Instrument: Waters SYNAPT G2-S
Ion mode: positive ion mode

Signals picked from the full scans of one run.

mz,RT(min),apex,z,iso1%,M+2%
198.940,14.28,3.2e2,-,-,-
279.096,14.29,3.7e2,-,-,-
217.103,14.32,3.4e2,-,-,-
279.091,14.35,3.8e2,-,-,-
163.039,14.35,7.1e2,-,-,-
279.094,14.35,4.9e2,-,-,-
217.105,14.36,3.4e2,-,-,-
149.023,14.36,5.7e2,-,-,-
214.918,14.38,3.3e2,-,-,-
418.265,14.38,3.1e2,-,-,-
171.149,14.39,4.3e2,-,-,-
423.218,14.40,4.4e2,-,-,-
235.169,14.40,4.5e2,-,-,-
133.086,14.42,3.5e2,-,-,-
198.941,14.43,3.2e2,-,-,-
379.193,14.43,4.1e2,-,-,-
171.150,14.45,3.9e2,-,-,-
418.257,14.45,4.1e2,-,-,-
401.240,14.47,9.3e2,-,-,-
418.263,14.48,4.2e2,-,-,-
171.149,14.48,4.1e2,-,-,-
194.116,14.50,3.2e2,-,-,-
423.219,14.51,4.2e2,-,-,-
357.211,14.51,4.3e2,-,-,-
198.942,14.53,4.1e2,-,-,-
163.039,14.54,9.6e2,-,-,-
101.008,14.58,3.5e2,-,-,-
418.262,14.59,4.5e2,-,-,-
402.239,14.59,3.1e2,-,-,-
217.105,14.60,4.4e2,-,-,-
123.081,14.60,3.7e2,-,-,-
235.169,14.61,4.7e2,-,-,-
357.207,14.61,3.4e2,-,-,-
161.096,14.62,3.2e2,-,-,-
163.039,14.63,6.6e2,-,-,-
169.133,14.63,7.4e2,-,-,-
194.118,14.63,4.2e2,-,-,-
357.211,14.64,3.3e2,1,34,-
171.149,14.65,3.8e2,-,-,-
110.009,14.65,3.2e2,-,-,-
149.025,14.66,6.7e2,-,-,-
327.198,14.66,3.2e2,-,-,-
279.093,14.67,4.1e2,-,-,-
171.150,14.67,4.8e2,-,-,-
357.212,14.68,3.5e2,-,-,-
423.217,14.69,4.5e2,-,-,-
217.105,14.69,5.5e2,-,-,-
149.023,14.70,8.5e2,-,-,-
163.040,14.71,5.4e2,-,-,-
214.915,14.73,3.2e2,-,-,-
235.169,14.73,4.3e2,-,-,-
214.917,14.75,3.2e2,-,-,-
173.078,14.79,3.4e2,-,-,-
194.116,14.81,3.2e2,-,-,-
418.261,14.81,4.4e2,-,-,-
101.008,14.82,3.7e2,-,-,-
169.134,14.82,6.0e2,-,-,-
357.211,14.83,4.1e2,-,-,-
279.093,14.84,5.0e2,-,-,-
169.133,14.84,6.3e2,-,-,-
423.216,14.84,5.7e2,-,-,-
133.087,14.85,3.3e2,-,-,-
198.939,14.85,4.1e2,-,-,-
161.096,14.86,3.4e2,-,-,-
402.241,14.87,3.7e2,-,-,-
402.235,14.87,4.4e2,-,-,-
418.263,14.90,7.2e2,-,-,-
279.092,14.91,4.9e2,-,-,-
101.009,14.91,3.2e2,-,-,-
149.023,14.92,6.2e2,-,-,-
171.149,14.93,5.2e2,-,-,-
423.223,14.93,3.3e2,-,-,-
279.094,14.94,3.6e2,-,-,-
217.105,14.95,3.2e2,-,-,-
149.024,14.96,6.2e2,-,-,-
235.170,14.96,4.4e2,-,-,-
402.238,14.97,3.8e2,-,-,-
357.210,14.97,3.9e2,-,-,-
171.152,15.01,4.5e2,-,-,-
68.982,15.02,3.1e2,-,-,-
423.218,15.02,6.8e2,-,-,-
171.149,15.03,5.4e2,-,-,-
194.117,15.04,3.1e2,-,-,-
235.170,15.06,3.2e2,-,-,-
357.208,15.06,3.5e2,-,-,-
169.134,15.07,6.7e2,-,-,-
235.167,15.07,3.6e2,-,-,-
423.220,15.08,5.8e2,-,-,-
209.191,15.09,3.8e2,-,-,-
217.103,15.09,3.8e2,-,-,-
101.009,15.12,3.8e2,-,-,-
149.023,15.12,5.7e2,-,-,-
423.222,15.13,5.1e2,-,-,-
163.039,15.14,9.5e2,1,14,-
235.170,15.15,5.9e2,-,-,-
418.263,15.15,3.9e2,-,-,-
279.094,15.15,3.6e2,-,-,-
279.092,15.15,4.5e2,-,-,-
194.117,15.17,3.1e2,-,-,-
217.105,15.18,4.0e2,-,-,-
215.126,15.19,3.2e2,-,-,-
418.264,15.19,4.0e2,-,-,-
402.239,15.20,4.3e2,-,-,-
198.940,15.20,3.9e2,-,-,-
217.102,15.25,3.2e2,-,-,-
279.092,15.25,4.2e2,-,-,-
171.149,15.26,4.4e2,-,-,-
357.209,15.26,3.6e2,-,-,-
149.023,15.26,5.4e2,-,-,-
402.244,15.27,3.8e2,-,-,-
371.226,15.29,3.8e2,-,-,-
423.219,15.31,5.0e2,-,-,-
401.241,15.34,8.4e2,-,-,-
163.037,15.37,4.6e2,-,-,-
279.092,15.37,3.9e2,-,-,-
169.133,15.40,7.4e2,1,17,-
371.225,15.41,5.6e2,-,-,-
235.168,15.45,4.4e2,-,-,-
198.940,15.45,3.7e2,-,-,-
423.217,15.45,3.2e2,-,-,-
149.023,15.46,6.5e2,-,-,-
279.094,15.46,5.7e2,-,-,-
161.096,15.47,3.2e2,-,-,-
173.080,15.47,3.1e2,-,-,-
171.150,15.47,3.4e2,-,-,-
235.167,15.51,4.4e2,-,-,-
388.253,15.51,3.3e2,-,-,-
423.216,15.51,3.1e2,-,-,-
173.080,15.52,3.5e2,-,-,-
416.225,15.53,6.2e2,-,-,-
101.009,15.53,4.1e2,-,-,-
235.170,15.54,4.6e2,-,-,-
163.039,15.54,8.4e2,-,-,-
198.940,15.54,3.2e2,-,-,-
171.148,15.56,3.3e2,-,-,-
423.219,15.57,3.7e2,-,-,-
199.179,15.59,3.5e2,-,-,-
119.086,15.60,3.3e2,-,-,-
149.024,15.60,6.2e2,-,-,-
101.008,15.62,3.9e2,-,-,-
214.917,15.62,3.2e2,-,-,-
371.230,15.62,4.4e2,-,-,-
217.107,15.64,3.3e2,-,-,-
194.120,15.64,4.4e2,-,-,-
194.117,15.67,3.3e2,-,-,-
177.128,15.68,3.2e2,-,-,-
209.190,15.68,3.5e2,-,-,-
235.168,15.72,3.2e2,-,-,-
279.093,15.72,4.9e2,-,-,-
133.086,15.73,4.2e2,-,-,-
110.008,15.74,3.9e2,-,-,-
217.104,15.75,4.8e2,-,-,-
462.290,15.77,3.6e2,-,-,-
177.127,15.77,3.3e2,-,-,-
110.009,15.78,3.9e2,-,-,-
388.252,15.79,4.0e2,-,-,-
101.008,15.79,3.4e2,-,-,-
171.149,15.79,4.5e2,-,-,-
279.092,15.80,3.7e2,-,-,-
235.167,15.81,3.4e2,-,-,-
371.226,15.82,5.8e2,-,-,-
171.150,15.83,3.2e2,-,-,-
235.171,15.84,4.0e2,-,-,-
68.982,15.85,3.2e2,-,-,-
401.238,15.85,4.7e2,-,-,-
171.150,15.85,4.3e2,-,-,-
149.023,15.89,6.9e2,-,-,-
171.148,15.89,3.9e2,-,-,-
110.009,15.91,4.4e2,-,-,-
446.265,15.94,3.2e2,-,-,-
467.249,15.95,3.2e2,-,-,-
401.236,15.96,4.7e2,1,28,-
463.295,15.96,3.7e2,-,-,-
110.009,15.98,3.5e2,-,-,-
463.292,15.99,3.8e2,-,-,-
217.104,16.00,3.8e2,-,-,-
101.009,16.01,3.3e2,-,-,-
171.150,16.02,4.9e2,-,-,-
194.118,16.04,4.4e2,-,-,-
169.133,16.04,7.8e2,1,12,-
194.117,16.06,4.2e2,-,-,-
181.170,16.07,4.4e2,-,-,-
279.092,16.07,4.3e2,-,-,-
401.235,16.08,3.8e2,-,-,-
446.263,16.08,4.0e2,-,-,-
84.960,16.11,8.5e2,-,-,-
235.170,16.11,6.0e2,-,-,-
279.094,16.11,5.6e2,-,-,-
198.939,16.14,3.7e2,-,-,-
483.217,16.14,3.7e2,-,-,-
149.024,16.16,5.7e2,-,-,-
357.210,16.16,3.7e2,-,-,-
171.151,16.17,3.2e2,-,-,-
279.091,16.19,5.0e2,-,-,-
357.213,16.19,3.8e2,-,-,-
217.105,16.20,3.9e2,-,-,-
149.023,16.20,5.5e2,-,-,-
171.149,16.23,4.4e2,-,-,-
463.293,16.23,4.1e2,-,-,-
467.246,16.24,6.6e2,-,-,-
